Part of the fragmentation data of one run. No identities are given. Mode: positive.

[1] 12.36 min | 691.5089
strong (>30%): 689.491 691.511
medium (5-30%): 176.064 182.895 216.926 226.949 460.332 541.304 577.367 578.292

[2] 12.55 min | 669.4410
strong (>30%): 669.443
medium (5-30%): 176.065 202.881 216.923 226.952 276.945 283.264 609.284
weak (<5%): 211.049 397.945

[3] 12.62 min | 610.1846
strong (>30%): 167.057 267.000 285.013 286.015 299.061 355.070 356.070 357.067
medium (5-30%): 221.085 373.073

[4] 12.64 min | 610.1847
strong (>30%): 221.085 239.095 267.000 281.052 285.010 299.062 355.069 356.070 357.069 418.996

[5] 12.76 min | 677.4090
strong (>30%): 200.954 677.408
medium (5-30%): 134.021 184.888 214.985 226.953 228.963 233.197 537.400 611.931

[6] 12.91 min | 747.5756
strong (>30%): 747.571
medium (5-30%): 195.003 272.018 336.940 351.009 524.315 537.408 538.395 729.047 745.561

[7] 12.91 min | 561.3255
strong (>30%): 559.381 559.521 561.329
medium (5-30%): 134.983 176.064 296.140 357.031 439.380 501.219 515.317

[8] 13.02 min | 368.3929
strong (>30%): 368.393
medium (5-30%): 104.995 107.099 162.039 247.073 301.991 324.304 325.292 363.283 366.107

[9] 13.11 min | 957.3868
strong (>30%): 226.953 685.434
medium (5-30%): 87.050 158.964 227.966 229.148 294.938 295.193 299.151 686.435

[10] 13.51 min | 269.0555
strong (>30%): 98.976 131.002 149.012 177.008
medium (5-30%): 112.992 115.955 119.000 132.932 136.084 178.960

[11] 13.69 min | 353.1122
strong (>30%): 131.003 149.015
medium (5-30%): 119.000 164.938 168.974 204.930 212.857 236.964 253.998 267.843

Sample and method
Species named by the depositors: Homo sapiens
Mass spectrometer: maXis
Preparation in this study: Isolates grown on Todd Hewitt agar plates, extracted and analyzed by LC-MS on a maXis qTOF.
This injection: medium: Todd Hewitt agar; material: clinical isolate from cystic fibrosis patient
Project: CF Strains Todd Hewitt Agar
